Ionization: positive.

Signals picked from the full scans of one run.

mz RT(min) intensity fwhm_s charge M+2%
513.518 15.38 3.8e1 3 - -
584.470 15.39 1.2e2 3 - -
509.467 15.39 9.5e1 8 - -
547.479 15.39 8.6e1 5 - -
516.443 15.39 8.3e1 10 - -
493.443 15.39 8.2e1 6 - -
616.567 15.39 7.1e1 15 - -
636.616 15.39 6.9e1 9 - -
646.604 15.39 6.3e1 11 - -
610.610 15.39 6.3e1 6 - -
465.408 15.39 5.9e1 7 - -
101.011 15.39 5.0e1 37 - -
633.594 15.39 4.3e1 8 - -
747.547 15.39 4.2e1 5 - -
273.168 15.39 4.2e1 5 - -
594.579 15.40 1.1e2 7 - -
424.364 15.40 8.2e1 9 - -
517.435 15.40 6.1e1 7 - -
494.807 15.40 5.6e1 6 - -
568.459 15.40 5.2e1 8 - -
286.910 15.40 5.1e1 5 - -
363.279 15.40 4.8e1 4 - -
674.643 15.40 4.6e1 7 - -
149.026 15.40 4.5e1 7 - -
630.455 15.40 3.9e1 9 - -
694.667 15.40 3.5e1 4 - -
512.500 15.41 1.2e2 7 - -
438.379 15.41 9.7e1 14 - -
544.473 15.41 9.4e1 19 - -
479.422 15.41 6.6e1 5 - -
450.387 15.41 5.9e1 4 - -
460.360 15.41 4.4e1 6 - -
433.341 15.41 4.0e1 7 - -
223.988 15.42 1.0e2 20 - -
584.479 15.42 1.0e2 4 - -
565.534 15.42 8.8e1 10 - -
621.259 15.42 7.3e1 8 - -
593.564 15.42 6.9e1 4 - -
579.549 15.42 6.3e1 14 - -
475.393 15.42 6.1e1 11 - -
477.402 15.42 5.1e1 8 - -
569.449 15.42 3.5e1 4 - -
284.910 15.42 1.1e2 52 - -
537.507 15.42 1.0e2 19 - -
512.404 15.42 8.7e1 11 - -
335.277 15.42 8.6e1 13 - -
583.433 15.42 8.3e1 11 - -
464.412 15.42 7.8e1 25 - -
746.544 15.42 7.6e1 11 - -
650.633 15.42 7.5e1 13 1 -
545.469 15.42 7.0e1 10 - -
703.511 15.42 5.2e1 5 - -
462.390 15.42 5.0e1 6 - -
366.314 15.43 7.5e1 24 - -
491.417 15.43 7.0e1 7 - -
379.301 15.43 5.9e1 11 - -
658.614 15.43 4.8e1 16 1 -
575.405 15.43 4.5e1 6 - -
486.480 15.43 3.5e1 4 - -
535.481 15.44 1.1e2 7 - -
592.559 15.44 1.0e2 19 - -
521.476 15.44 1.0e2 23 - -
604.556 15.44 1.0e2 9 - -
632.583 15.44 8.0e1 5 - -
453.776 15.44 5.0e1 21 - -
394.343 15.44 4.6e1 15 - -
411.342 15.44 4.4e1 5 - -
785.456 15.44 3.6e1 5 - -
661.487 15.44 3.6e1 3 - -
668.573 15.44 3.6e1 6 - -
447.349 15.45 5.7e1 10 - -
313.238 15.45 3.8e1 3 - -
502.425 15.46 7.2e1 6 - -
600.523 15.46 6.8e1 4 - -
443.334 15.46 5.3e1 3 - -
527.520 15.46 4.6e1 5 - -
567.558 15.46 4.5e1 4 - -
429.311 15.46 4.4e1 4 - -
533.349 15.46 4.0e1 5 - -
466.416 15.47 1.3e2 6 - -
551.521 15.47 9.6e1 4 - -
530.457 15.47 9.4e1 5 - -
702.528 15.47 8.4e1 7 - -
634.604 15.47 8.3e1 14 - -
421.342 15.47 6.5e1 9 - -
463.395 15.47 5.5e1 5 - -
810.526 15.47 5.2e1 4 - -
415.296 15.47 4.9e1 14 - -
790.564 15.47 4.8e1 5 - -
338.340 15.47 4.5e1 11 - -
442.430 15.47 4.2e1 6 - -
649.619 15.47 4.0e1 4 - -
396.332 15.47 8.5e1 10 - -
646.613 15.47 7.0e1 5 - -
334.306 15.47 5.3e1 7 - -
472.473 15.47 5.1e1 7 - -
688.640 15.47 4.8e1 5 - -
499.500 15.47 4.8e1 4 - -
302.896 15.47 4.4e1 11 - -
409.353 15.47 4.1e1 8 - -
637.631 15.47 3.7e1 4 - -
744.551 15.47 3.6e1 8 - -
427.380 15.47 3.6e1 7 - -
686.632 15.47 3.5e1 4 - -
689.649 15.47 3.5e1 3 - -
454.364 15.48 9.7e1 4 - -
561.500 15.48 8.5e1 8 - -
424.354 15.48 8.4e1 7 - -
598.488 15.48 7.9e1 9 - -
610.598 15.48 7.5e1 7 - -
486.381 15.48 3.9e1 7 - -
336.297 15.48 3.8e1 4 - -
504.442 15.49 1.1e2 43 - -
519.458 15.49 7.4e1 3 - -
607.575 15.49 6.7e1 14 - -
379.304 15.49 6.1e1 6 - -
499.389 15.49 5.8e1 19 - -
422.365 15.49 5.7e1 3 - -
645.590 15.49 5.3e1 8 - -
647.605 15.49 5.1e1 5 - -
783.432 15.49 4.4e1 7 - -
690.659 15.49 4.4e1 4 - -
619.417 15.49 4.1e1 5 - -
672.626 15.49 4.0e1 6 - -
646.600 15.50 7.4e1 3 - -
660.625 15.50 6.6e1 8 - -
449.364 15.50 5.8e1 6 - -
670.568 15.50 5.7e1 5 - -
503.424 15.50 5.3e1 7 - -
527.532 15.50 5.3e1 3 - -
425.356 15.50 5.1e1 9 - -
664.651 15.50 4.3e1 4 - -
156.994 15.50 3.8e1 4 - -
470.464 15.51 9.1e1 6 - -
481.444 15.51 7.8e1 7 - -
624.618 15.51 6.7e1 19 1 -
513.511 15.51 5.1e1 4 - -
760.557 15.51 3.5e1 2 - -
468.440 15.52 1.2e2 7 - -
271.275 15.52 9.2e1 4 - -
577.527 15.52 7.9e1 11 - -
483.464 15.52 7.2e1 3 - -
685.265 15.52 7.0e1 2 - -
557.448 15.52 6.8e1 4 - -
245.882 15.52 6.1e1 12 - -
450.392 15.52 6.1e1 5 - -
609.593 15.52 4.5e1 8 - -
419.321 15.52 4.5e1 14 - -
256.912 15.52 3.7e1 5 - -
526.521 15.53 1.1e2 6 - -
563.514 15.53 1.1e2 20 - -
511.486 15.53 9.7e1 13 - -
632.592 15.53 9.1e1 5 - -
335.274 15.53 8.9e1 3 - -
271.272 15.53 8.6e1 9 - -
616.555 15.53 7.6e1 3 - -
612.536 15.53 7.5e1 6 - -
573.489 15.53 7.2e1 6 - -
553.533 15.53 7.2e1 10 - -
621.590 15.53 5.1e1 5 - -
500.500 15.53 4.7e1 4 - -
609.608 15.53 4.7e1 4 - -
149.024 15.53 4.7e1 4 - -
637.614 15.53 4.6e1 4 - -
584.473 15.53 1.0e2 6 - -
481.432 15.53 8.7e1 2 - -
491.425 15.53 7.6e1 12 - -
543.442 15.53 7.5e1 4 - -
459.341 15.53 7.4e1 4 - -
441.350 15.53 7.3e1 4 - -
559.487 15.53 6.7e1 11 - -
408.352 15.53 6.3e1 20 - -
527.424 15.53 6.2e1 9 - -
282.273 15.53 6.1e1 4 - -
422.356 15.53 6.0e1 4 - -
676.639 15.53 6.0e1 7 - -
515.413 15.53 5.8e1 6 - -
462.396 15.53 5.3e1 4 - -
555.560 15.53 5.0e1 3 - -
699.586 15.53 4.8e1 4 - -
744.548 15.53 4.0e1 4 - -
665.636 15.53 3.6e1 4 - -
497.472 15.54 9.4e1 20 - -
648.613 15.54 8.5e1 5 - -
467.423 15.54 5.5e1 7 - -
494.796 15.54 5.0e1 8 - -
654.573 15.54 4.9e1 4 - -
583.469 15.54 4.3e1 5 - -
393.311 15.54 3.5e1 7 - -
614.471 15.55 1.2e2 9 - -
582.572 15.55 8.0e1 20 - -
399.304 15.55 5.7e1 12 - -
672.616 15.55 5.4e1 5 - -
620.588 15.56 1.1e2 24 - -
542.431 15.56 1.1e2 6 - -
571.469 15.56 8.3e1 7 - -
636.614 15.56 7.7e1 3 - -
599.413 15.56 7.4e1 5 - -
479.421 15.56 7.2e1 4 - -
503.415 15.56 6.7e1 10 - -
517.435 15.56 6.7e1 6 - -
451.384 15.56 6.2e1 4 - -
678.221 15.56 3.9e1 5 - -
658.494 15.57 1.1e2 10 - -
484.478 15.57 9.4e1 38 - -
504.445 15.57 8.8e1 7 - -
630.567 15.57 8.0e1 4 - -
512.395 15.57 8.0e1 6 - -
616.453 15.57 7.1e1 8 - -
476.406 15.57 7.1e1 13 - -
577.533 15.57 7.0e1 4 - -
379.298 15.57 6.4e1 8 - -
615.461 15.57 6.1e1 6 - -
635.599 15.57 5.8e1 8 - -
617.553 15.57 5.4e1 4 - -
286.906 15.57 5.2e1 24 - -
551.515 15.58 1.2e2 8 - -
616.565 15.58 8.6e1 7 - -
587.522 15.58 5.7e1 4 - -
513.510 15.58 5.1e1 4 - -
678.647 15.58 4.9e1 6 - -
427.375 15.58 4.3e1 7 - -
639.633 15.58 3.7e1 4 - -
158.964 15.58 3.7e1 4 - -
486.386 15.58 3.7e1 3 - -
537.502 15.58 1.2e2 15 - -
608.593 15.58 1.1e2 8 - -
505.442 15.58 8.0e1 26 - -
603.535 15.58 7.1e1 5 - -
463.392 15.58 6.7e1 10 - -
676.653 15.58 6.4e1 6 - -
515.404 15.58 6.2e1 4 - -
443.326 15.58 6.1e1 4 - -
555.447 15.58 5.5e1 10 - -
554.435 15.58 4.6e1 5 - -
702.515 15.59 1.0e2 9 - -
598.500 15.59 1.0e2 7 - -
424.360 15.59 9.7e1 5 - -
146.983 15.59 6.0e1 22 - -
716.536 15.59 5.5e1 9 - -
448.374 15.59 4.9e1 8 - -
433.342 15.59 4.8e1 2 - -
704.519 15.59 4.4e1 5 - -
486.484 15.59 4.3e1 6 - -
313.241 15.59 3.7e1 4 - -
471.462 15.59 3.6e1 13 - -
172.988 15.59 3.4e1 5 - -
590.546 15.60 1.4e2 30 - -
556.448 15.60 1.2e2 10 - -
634.609 15.60 9.7e1 5 - -
396.327 15.60 8.8e1 11 - -
481.439 15.60 8.3e1 4 - -
567.547 15.60 7.9e1 5 - -
626.543 15.60 7.1e1 5 - -
660.616 15.60 7.0e1 5 - -
659.508 15.60 6.9e1 11 - -
668.590 15.60 6.5e1 8 - -
453.403 15.60 6.1e1 4 - -
475.392 15.60 5.7e1 7 - -
642.468 15.60 3.5e1 6 - -
563.511 15.61 9.7e1 3 - -
674.633 15.61 6.8e1 12 - -
488.397 15.61 6.0e1 4 - -
527.525 15.61 4.6e1 7 - -
489.328 15.61 4.6e1 9 - -
678.243 15.61 4.5e1 8 - -
580.561 15.62 1.4e2 30 - -
509.469 15.62 1.2e2 4 - -
586.509 15.62 1.2e2 8 - -
410.342 15.62 1.1e2 16 - -
600.532 15.62 8.9e1 3 - -
603.546 15.62 7.3e1 17 - -
469.440 15.62 5.9e1 6 - -
282.280 15.62 5.1e1 5 - -
673.607 15.62 4.2e1 6 - -
660.476 15.62 4.0e1 4 - -
621.257 15.62 3.8e1 5 - -
498.384 15.63 9.1e1 8 - -
589.527 15.63 7.7e1 16 - -
454.429 15.63 7.3e1 5 - -
596.492 15.63 6.2e1 4 - -
593.259 15.63 4.5e1 4 - -
434.362 15.63 4.1e1 14 - -
313.232 15.63 4.1e1 4 - -
690.671 15.63 3.7e1 3 - -
659.609 15.63 3.6e1 7 - -
431.324 15.63 3.5e1 4 - -
558.485 15.64 1.1e2 43 - -
542.426 15.64 1.1e2 8 - -
596.591 15.64 8.6e1 9 - -
591.548 15.64 8.4e1 6 - -
605.561 15.64 8.0e1 21 - -
516.431 15.64 7.9e1 7 - -
366.320 15.64 7.4e1 4 - -
357.258 15.64 7.3e1 5 - -
477.399 15.64 6.4e1 8 - -
462.386 15.64 5.4e1 10 - -
666.653 15.64 5.2e1 2 - -
409.346 15.64 4.6e1 10 - -
448.369 15.64 4.5e1 4 - -
542.544 15.64 4.2e1 8 - -
582.474 15.64 4.0e1 6 - -
822.514 15.64 3.8e1 6 - -
500.387 15.64 3.6e1 4 - -
622.597 15.64 1.1e2 5 - -
533.477 15.64 1.1e2 18 - -
511.484 15.64 9.8e1 4 - -
619.577 15.64 7.4e1 11 - -
601.523 15.64 7.4e1 11 - -
465.404 15.64 6.8e1 3 - -
391.282 15.64 6.5e1 8 - -
702.662 15.64 4.0e1 6 - -
336.290 15.64 3.6e1 4 - -
485.372 15.65 9.4e1 16 - -
335.272 15.65 8.9e1 4 - -
436.373 15.65 6.7e1 12 - -
600.431 15.65 6.6e1 5 - -
628.532 15.66 1.1e2 4 - -
602.545 15.66 1.0e2 28 - -
517.429 15.66 7.4e1 4 - -
459.339 15.66 6.5e1 7 - -
541.430 15.66 6.0e1 3 - -
502.435 15.66 5.8e1 5 - -
501.391 15.66 5.8e1 5 - -
597.595 15.66 5.3e1 4 - -
663.448 15.66 4.5e1 9 - -
460.361 15.66 4.4e1 6 - -
322.294 15.66 3.7e1 6 - -
644.584 15.67 7.3e1 5 - -
435.355 15.67 7.0e1 21 - -
494.803 15.67 5.0e1 15 - -
466.421 15.68 1.1e2 3 - -
521.473 15.68 1.1e2 16 - -
579.549 15.68 9.5e1 14 - -
575.517 15.68 8.1e1 30 - -
649.622 15.68 4.9e1 6 - -
573.484 15.69 9.9e1 4 - -
533.469 15.69 8.4e1 4 - -
662.639 15.69 8.1e1 5 - -
476.409 15.69 6.4e1 3 - -
282.275 15.69 5.3e1 9 - -
655.539 15.69 5.2e1 7 - -
409.339 15.69 4.4e1 3 - -
689.637 15.69 3.5e1 5 - -
454.367 15.69 1.3e2 12 - -
563.517 15.69 1.3e2 24 - -
445.315 15.69 1.0e2 23 - -
553.542 15.69 9.9e1 5 - -
632.586 15.69 9.1e1 2 - -
335.278 15.69 8.7e1 10 - -
633.586 15.69 7.3e1 13 - -
461.368 15.69 5.6e1 13 - -
397.333 15.69 4.8e1 6 - -
686.628 15.69 4.7e1 8 - -
652.656 15.69 4.7e1 16 - -
569.563 15.69 4.6e1 8 - -
500.507 15.69 4.3e1 9 - -
780.500 15.69 3.7e1 5 - -
516.431 15.70 8.4e1 12 - -
607.560 15.70 7.9e1 6 - -
616.443 15.70 7.8e1 14 - -
379.304 15.70 7.0e1 9 - -
449.377 15.70 6.0e1 3 - -
661.617 15.70 4.9e1 3 - -
377.307 15.70 4.8e1 3 - -
651.640 15.70 3.6e1 6 - -
480.437 15.71 1.3e2 19 - -
535.486 15.71 1.3e2 13 - -
495.457 15.71 1.0e2 59 - -
593.556 15.71 8.4e1 4 - -
646.608 15.71 8.2e1 12 - -
497.478 15.71 7.7e1 4 - -
245.879 15.71 5.8e1 8 - -
384.343 15.71 5.8e1 17 - -
623.612 15.71 4.9e1 3 - -
469.350 15.71 4.8e1 4 - -
526.418 15.72 1.3e2 31 - -
482.455 15.72 1.3e2 5 - -
523.489 15.72 1.2e2 19 - -
504.439 15.72 1.1e2 9 - -
530.451 15.72 1.1e2 6 - -
511.493 15.72 9.4e1 5 - -
664.643 15.72 7.6e1 12 - -
638.644 15.72 6.6e1 4 - -
513.502 15.72 6.0e1 8 - -
291.248 15.72 5.5e1 7 - -
751.495 15.72 4.2e1 5 - -
648.620 15.73 9.3e1 11 - -
455.353 15.73 6.2e1 8 - -
703.524 15.73 5.3e1 10 - -
554.442 15.73 5.3e1 5 - -
471.348 15.73 4.8e1 5 - -
453.785 15.73 3.5e1 3 - -
492.440 15.74 1.2e2 37 - -
533.464 15.74 9.9e1 5 - -
644.587 15.74 9.1e1 10 - -
491.415 15.74 7.6e1 20 - -
436.369 15.74 6.4e1 2 - -
661.485 15.74 3.6e1 3 - -
539.520 15.75 1.3e2 17 - -
